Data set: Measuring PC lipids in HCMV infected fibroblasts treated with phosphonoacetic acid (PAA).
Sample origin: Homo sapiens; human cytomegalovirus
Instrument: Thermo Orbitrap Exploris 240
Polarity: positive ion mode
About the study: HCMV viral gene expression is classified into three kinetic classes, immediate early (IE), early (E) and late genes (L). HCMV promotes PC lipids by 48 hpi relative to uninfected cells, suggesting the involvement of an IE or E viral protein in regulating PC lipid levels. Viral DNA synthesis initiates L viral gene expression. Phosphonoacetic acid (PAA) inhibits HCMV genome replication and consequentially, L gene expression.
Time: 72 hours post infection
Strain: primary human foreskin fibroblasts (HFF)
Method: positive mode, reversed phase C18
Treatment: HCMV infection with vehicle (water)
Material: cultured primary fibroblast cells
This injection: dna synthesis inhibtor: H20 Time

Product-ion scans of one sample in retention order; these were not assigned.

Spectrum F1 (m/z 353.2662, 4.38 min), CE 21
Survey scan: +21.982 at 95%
   Ion m/z          I
    51.930         85
    80.948        144
   207.106         96
   214.181         84
   245.892         85
   306.940         74
   332.171         84
   345.285         76
   353.267        999

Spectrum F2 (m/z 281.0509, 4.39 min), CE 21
   Ion m/z          I
    89.031         96
   100.957         86
   101.911         86
   131.129         86
   140.015         92
   281.051        999

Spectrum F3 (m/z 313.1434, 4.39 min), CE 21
   Ion m/z          I
    58.965        154
    91.054        287
   102.990        133
   181.935        163
   219.865        143
   230.023        146
   240.923        156
   260.741        140
   281.051        390
   299.062        999

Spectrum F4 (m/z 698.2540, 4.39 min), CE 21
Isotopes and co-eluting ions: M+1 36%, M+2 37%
   Ion m/z          I
    80.033        206
    86.907        183
   147.933        153
   182.229        160
   203.086        883
   221.084        201
   225.044        249
   239.095        365
   295.103        449
   363.311        172
   369.122        536
   500.228        183
   604.327        169
   698.254        999

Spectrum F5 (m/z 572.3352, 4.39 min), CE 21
   Ion m/z          I
    73.959         88
   118.873         90
   184.073        999
   211.859        109
   572.335        587

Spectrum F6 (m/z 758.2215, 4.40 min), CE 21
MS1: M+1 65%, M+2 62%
   Ion m/z          I
   149.045         73
   167.055         48
   221.084         99
   225.043         56
   239.094         71
   279.199         30
   281.051        169
   299.062        340
   341.018         90
   344.976         44
   355.070        174
   359.029        196
   415.035        113
   429.089        138
   435.834         32
   503.106        137
   606.895         30
   758.221        999

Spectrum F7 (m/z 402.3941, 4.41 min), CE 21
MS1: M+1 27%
   Ion m/z          I
   137.975         19
   178.893         19
   215.249         20
   283.264         30
   402.394        999

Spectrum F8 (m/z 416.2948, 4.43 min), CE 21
   Ion m/z          I
    87.890        877
   139.176        993
   148.944        999
   181.880        869
   346.219        821
   383.073        827

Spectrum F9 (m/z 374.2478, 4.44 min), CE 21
   Ion m/z          I
    50.841        979
    54.372        869
    59.516        873
    63.488        768
   101.578        999
   115.075        827
   189.473        862
   206.426        854
   224.048        801
   224.568        862

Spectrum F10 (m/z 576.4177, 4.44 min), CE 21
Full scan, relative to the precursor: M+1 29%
   Ion m/z          I
    64.888        139
    88.037        154
   102.128        999
   222.177        144
   280.225        150
   330.331        151
   417.845        140
   519.231        148
   576.417        429

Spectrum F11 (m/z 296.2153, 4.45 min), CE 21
   Ion m/z          I
    77.923         26
    86.059         22
    90.977         38
    95.966         22
   101.992         23
   123.104         25
   125.107        192
   167.070         28
   203.085        117
   207.186        468
   217.798         24
   281.050        127
   296.215        999

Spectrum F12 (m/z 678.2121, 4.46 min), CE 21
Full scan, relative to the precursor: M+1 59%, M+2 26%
   Ion m/z          I
   158.838        460
   194.060        535
   237.000        413
   319.860        450
   424.951        887
   438.966        999
   452.984        997
   481.018        529
   555.086        932

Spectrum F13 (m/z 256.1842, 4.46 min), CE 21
   Ion m/z          I
    88.076         64
   194.010        102
   256.184        999

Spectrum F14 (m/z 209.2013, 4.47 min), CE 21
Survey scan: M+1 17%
   Ion m/z          I
    47.054          9
   149.023         29
   191.180         11
   203.086         60
   209.201        999

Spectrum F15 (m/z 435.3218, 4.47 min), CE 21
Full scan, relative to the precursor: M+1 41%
   Ion m/z          I
    53.046        876
    54.327        914
    54.631        881
    68.527        850
    74.149        999
    76.364        950
    77.690        829
    79.198        802
    79.847        832
    80.159        794
    96.158        852
   149.994        953
   166.457        958
   197.539        897

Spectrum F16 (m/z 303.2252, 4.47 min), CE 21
   Ion m/z          I
    57.027        211
   102.128        999
   211.990        213

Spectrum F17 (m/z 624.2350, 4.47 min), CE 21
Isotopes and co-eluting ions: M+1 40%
   Ion m/z          I
    72.936        308
   221.084        493
   307.863        348
   323.333        345
   419.744        328
   607.211        379
   624.235        999

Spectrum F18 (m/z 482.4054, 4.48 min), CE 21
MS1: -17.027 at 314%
   Ion m/z          I
    71.086        248
    80.948        486
    89.060        285
   104.107        471
   184.073        402
   212.079        204
   243.265        196
   283.175        729
   465.378        473
   482.404        999

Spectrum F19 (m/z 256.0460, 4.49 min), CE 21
   Ion m/z          I
   194.009        739
   203.085        540
   256.046        999

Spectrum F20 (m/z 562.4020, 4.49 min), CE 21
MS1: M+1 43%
   Ion m/z          I
    88.112        999
    90.932        136
    91.968        136
    93.024        140
   179.179        147
   456.510        155
   497.427        157
   517.625        180
   562.402        216

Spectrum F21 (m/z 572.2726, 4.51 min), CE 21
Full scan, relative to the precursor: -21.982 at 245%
   Ion m/z          I
    89.060         82
   130.961         56
   184.073        422
   328.722         61
   387.290         72
   485.886         64
   511.220        143
   572.272        999

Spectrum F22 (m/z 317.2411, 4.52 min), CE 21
   Ion m/z          I
    66.937        358
    79.066        397
    97.874        361
   102.128        999
   118.073        406
   125.102        367
   129.057        348
   169.970        362
   299.162        426

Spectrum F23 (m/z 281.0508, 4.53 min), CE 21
   Ion m/z          I
    71.085         71
   143.954         71
   234.986         75
   281.051        999

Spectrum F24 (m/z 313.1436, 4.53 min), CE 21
   Ion m/z          I
    91.054        277
   118.046        148
   124.987        152
   135.861        156
   148.092        141
   149.023        129
   150.107        127
   155.051        146
   247.098        141
   281.050        330
   299.062        999

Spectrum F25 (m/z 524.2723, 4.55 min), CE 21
   Ion m/z          I
    72.895         16
    93.864         15
   164.009         22
   167.980         35
   184.073        448
   185.077        155
   185.990         21
   186.078         63
   339.290         71
   463.217         41
   481.231         68
   485.275         16
   524.272        999

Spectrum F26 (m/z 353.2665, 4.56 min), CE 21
   Ion m/z          I
    73.937         62
    80.948        180
   227.795         73
   329.965         71
   353.267        999

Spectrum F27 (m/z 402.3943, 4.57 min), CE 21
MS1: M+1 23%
   Ion m/z          I
   150.112         17
   195.931         13
   283.262         45
   402.394        999

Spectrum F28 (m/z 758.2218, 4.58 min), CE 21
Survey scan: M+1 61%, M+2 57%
   Ion m/z          I
   149.045         84
   180.093         30
   221.085         67
   225.043         69
   239.095         75
   281.051        132
   299.062        267
   341.018         63
   355.070        173
   359.029        165
   382.949         29
   415.036        154
   429.089        140
   503.108         92
   758.222        999

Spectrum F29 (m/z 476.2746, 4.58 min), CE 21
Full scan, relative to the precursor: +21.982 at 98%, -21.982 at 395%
   Ion m/z          I
    74.097        198
   132.015        116
   133.086        126
   163.072        122
   313.274        101
   433.231        962
   476.271        999

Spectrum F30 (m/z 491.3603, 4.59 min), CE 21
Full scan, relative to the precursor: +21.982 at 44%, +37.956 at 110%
   Ion m/z          I
    88.101         41
    98.003         42
   100.909         46
   102.128        340
   174.989         42
   175.782         48
   184.073        999
   198.173         42
   271.168         46
   379.969         41
   431.979         52
   480.986         41
   491.361        539

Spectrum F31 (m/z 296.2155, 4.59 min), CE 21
   Ion m/z          I
    61.061         21
    90.977         25
   111.088         24
   125.107        230
   184.171         20
   187.886         20
   207.186        418
   257.836         24
   281.051        118
   296.215        999

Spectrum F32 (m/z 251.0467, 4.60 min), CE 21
   Ion m/z          I
    72.004         40
   111.014         36
   141.932         40
   144.888         40
   172.863         43
   195.101         43
   248.254         39
   251.047        999

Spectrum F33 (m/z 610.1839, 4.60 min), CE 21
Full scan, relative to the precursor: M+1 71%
   Ion m/z          I
    73.047        104
   166.908         77
   184.073        123
   195.848         91
   221.085        125
   258.240         89
   268.053         84
   281.051         97
   299.062        160
   355.070        838
   390.317         89
   415.038         99
   490.196         81
   523.172         97
   572.124         85
   610.185        999

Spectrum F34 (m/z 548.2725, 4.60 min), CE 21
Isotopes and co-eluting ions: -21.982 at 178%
   Ion m/z          I
    61.002         42
    74.097         80
   111.029         37
   167.980         48
   184.073         57
   187.803         34
   199.765         32
   223.856         36
   344.941         38
   421.092         42
   487.220         69
   505.229         42
   548.272        999

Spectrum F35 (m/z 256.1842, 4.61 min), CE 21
   Ion m/z          I
    88.076         62
   194.009         96
   256.184        999

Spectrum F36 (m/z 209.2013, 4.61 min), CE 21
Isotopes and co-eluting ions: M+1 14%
   Ion m/z          I
   133.926          8
   149.023         32
   209.201        999

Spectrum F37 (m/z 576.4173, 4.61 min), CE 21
   Ion m/z          I
    64.952         73
   102.128        999
   106.934         76
   307.710         76
   334.405         68
   386.808         76
   396.069         68
   476.057         88
   518.322        116
   531.369         76
   533.264         76
   576.418        217

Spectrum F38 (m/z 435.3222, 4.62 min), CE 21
   Ion m/z          I
   167.164        172
   179.971        179
   196.833        147
   203.086        999
   230.026        169
   238.169        165

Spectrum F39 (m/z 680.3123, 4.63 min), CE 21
   Ion m/z          I
   265.297        149
   485.264        487
   544.337        999
   680.310        452

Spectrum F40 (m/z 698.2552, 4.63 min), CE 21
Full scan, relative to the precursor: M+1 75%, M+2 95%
   Ion m/z          I
    77.040        215
    82.019        214
    88.086        211
   149.135        200
   219.763        221
   221.085        507
   225.043        380
   239.095        539
   295.103        455
   369.122        448
   425.903        233
   434.184        224
   531.415        220
   634.315        228
   672.287        219
   698.254        999

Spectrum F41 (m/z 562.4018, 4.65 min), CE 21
   Ion m/z          I
    66.924         91
    88.112        999
    89.094         89
   286.771         99
   562.400        248

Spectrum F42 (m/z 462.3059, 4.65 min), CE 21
   Ion m/z          I
    60.081        999
   102.128        303
   217.222        306
   260.764        284
   405.481        300
   431.464        257

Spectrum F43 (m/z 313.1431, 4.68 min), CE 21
   Ion m/z          I
    91.054        315
   149.024        170
   150.911        110
   193.224        131
   281.052        234
   299.062        999

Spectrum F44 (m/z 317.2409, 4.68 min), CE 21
   Ion m/z          I
    51.012        350
    57.893        308
    58.906        313
   102.128        999
   172.830        302
   227.114        303

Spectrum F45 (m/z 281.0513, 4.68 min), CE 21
   Ion m/z          I
    88.865         76
    98.981         74
   163.067         82
   281.051        999

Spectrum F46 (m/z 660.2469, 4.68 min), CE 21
   Ion m/z          I
    89.060         71
   166.898         58
   188.819         67
   263.190         59
   302.920         65
   347.881         60
   524.272        999
   660.247        365

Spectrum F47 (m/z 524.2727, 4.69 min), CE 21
   Ion m/z          I
   104.107         58
   167.980         67
   184.073        519
   185.077        160
   185.990         29
   186.078         83
   339.289         36
   463.219         99
   481.231         34
   506.350         26
   524.272        999

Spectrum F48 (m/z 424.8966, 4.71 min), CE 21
   Ion m/z          I
    61.069        187
    89.060        233
   114.953        184
   158.964        999
   203.086        938
   239.149        231
   288.922        266
   329.160        169
   365.194        364
   424.898        511

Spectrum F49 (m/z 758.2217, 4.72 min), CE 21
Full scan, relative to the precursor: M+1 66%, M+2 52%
   Ion m/z          I
   130.036         27
   149.045         77
   167.055         33
   184.073         44
   221.084         68
   225.043         57
   239.095         35
   259.783         31
   281.051        144
   295.104         32
   299.061        245
   341.019         78
   355.070        133
   359.028        150
   415.036        106
   429.090        132
   503.106        106
   758.221        999

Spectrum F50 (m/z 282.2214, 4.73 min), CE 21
   Ion m/z          I
    77.918         31
   222.848         32
   282.222        999

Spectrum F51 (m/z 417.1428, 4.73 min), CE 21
   Ion m/z          I
    61.937         40
   111.917         37
   123.041         35
   276.986        230
   283.879         35
   291.002        999
   309.013         85
   368.747         37
   417.143        543

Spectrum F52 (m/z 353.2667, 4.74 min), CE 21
   Ion m/z          I
    78.976         59
    80.948         98
   108.964         71
   158.964         59
   167.172         66
   203.086        367
   203.818         66
   207.947         56
   257.714         50
   272.863         64
   353.266        999

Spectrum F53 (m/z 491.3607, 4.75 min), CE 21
   Ion m/z          I
    54.950         45
   102.128        432
   151.935         47
   170.212         55
   184.073        999
   247.313         50
   266.113         50
   489.545         57
   491.361        543

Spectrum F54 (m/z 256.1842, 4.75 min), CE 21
   Ion m/z          I
   194.009        156
   256.184        999

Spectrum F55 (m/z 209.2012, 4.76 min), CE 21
   Ion m/z          I
    47.076          8
    82.882          6
   106.109          8
   147.978          7
   149.023         38
   168.056          7
   195.002          7
   209.201        999

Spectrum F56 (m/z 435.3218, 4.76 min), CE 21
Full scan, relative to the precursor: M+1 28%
   Ion m/z          I
    50.756        889
    61.187        999
    61.876        819
    70.421        819
   103.471        949
   108.327        877
   204.479        883
   216.182        836
   396.819        850

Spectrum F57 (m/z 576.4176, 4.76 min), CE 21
   Ion m/z          I
    62.921        121
    88.919        101
   102.128        999
   143.904        100
   144.993        103
   164.100        114
   208.914        126
   227.879        106
   265.227        104
   353.127        110
   358.698        104
   576.417        392

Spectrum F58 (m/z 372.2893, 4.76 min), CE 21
   Ion m/z          I
    62.060        181
    73.047        208
    74.050         48
    85.023         40
   105.987         41
   129.956         38
   132.044         44
   155.926         39
   185.040         39
   286.011        100
   311.237         61
   356.070        399
   357.069        129
   372.289        999

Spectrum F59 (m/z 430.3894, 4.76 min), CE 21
   Ion m/z          I
    54.994         38
    76.961         37
    98.984         44
   138.045         33
   158.964        201
   203.086        175
   243.144         37
   304.984         38
   311.294        446
   360.028         53
   408.909         37
   430.389        999

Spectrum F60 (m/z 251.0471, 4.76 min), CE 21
   Ion m/z          I
    98.984         66
   130.138         31
   223.076         51
   249.227         29
   251.047        999

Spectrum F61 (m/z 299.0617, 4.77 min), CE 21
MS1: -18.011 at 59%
   Ion m/z          I
   129.123        112
   196.002        112
   281.051        250
   283.049        125
   299.062        999

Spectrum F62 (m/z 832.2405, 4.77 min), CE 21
   Ion m/z          I
   143.015         53
   221.085         96
   239.095        100
   281.051         69
   299.062        129
   341.016         65
   355.070        528
   359.026         83
   429.088         75
   832.239        999

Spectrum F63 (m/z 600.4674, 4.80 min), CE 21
   Ion m/z          I
    89.060        523
   109.068        220
   126.079        194
   133.086        304
   177.111        249
   184.073        318
   315.218        211
   339.381        223
   407.032        265
   600.467        999

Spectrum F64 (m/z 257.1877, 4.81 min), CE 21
   Ion m/z          I
   203.085        214
   257.188        999

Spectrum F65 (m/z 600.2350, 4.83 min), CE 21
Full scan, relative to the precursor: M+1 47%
   Ion m/z          I
    89.060        965
    95.008        635
   112.975        674
   116.033        609
   130.032        791
   133.086        999
   184.073        939
   252.141        891
   276.309        592
   308.701        671
   415.256        786
   548.973        672
   551.267        644

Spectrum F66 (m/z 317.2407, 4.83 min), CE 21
   Ion m/z          I
    84.991        274
    97.062        233
   102.128        999
   198.796        280
   299.162        314

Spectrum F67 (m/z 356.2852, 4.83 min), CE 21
   Ion m/z          I
    63.911         22
    64.977         28
    73.047         37
    90.977         45
   158.964         82
   220.935         61
   251.023         22
   275.997         21
   286.010         24
   356.285        999

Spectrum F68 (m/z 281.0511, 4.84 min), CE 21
   Ion m/z          I
    95.086        114
    96.989         96
   185.038        108
   246.133         96
   246.230        137
   263.237        269
   264.240        271
   281.051        999

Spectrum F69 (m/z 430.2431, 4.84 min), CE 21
   Ion m/z          I
    90.972        106
    98.984        205
   101.954         86
   111.914         80
   141.947         91
   158.964        564
   184.826         98
   311.295        999
   430.241        528

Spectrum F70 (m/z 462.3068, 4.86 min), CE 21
   Ion m/z          I
    60.081        999
    67.099        197
   126.133        211
   362.979        228

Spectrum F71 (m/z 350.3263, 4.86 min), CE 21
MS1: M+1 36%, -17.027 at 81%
   Ion m/z          I
    56.994        966
    57.828        878
    64.603        935
    80.809        978
    83.195        898
    92.140        987
   246.541        999

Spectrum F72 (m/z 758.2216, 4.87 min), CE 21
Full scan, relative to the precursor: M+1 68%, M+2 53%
   Ion m/z          I
   149.045         32
   167.055         65
   172.929         27
   203.085        127
   221.085         65
   225.043         51
   239.095         99
   281.051         90
   299.062        358
   301.207         27
   341.018         55
   344.978         27
   355.070         99
   359.029        133
   415.037        113
   429.088        154
   503.107        166
   758.222        999

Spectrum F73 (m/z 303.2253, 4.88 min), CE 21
   Ion m/z          I
   102.128        999
   188.209        223
   219.122        218
   237.134        249

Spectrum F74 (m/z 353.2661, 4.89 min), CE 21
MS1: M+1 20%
   Ion m/z          I
    50.995         49
    80.948        160
   157.866         44
   158.964         54
   187.009         53
   191.984         43
   203.085        282
   211.116         46
   238.880         52
   264.286         46
   313.754         50
   353.266        999
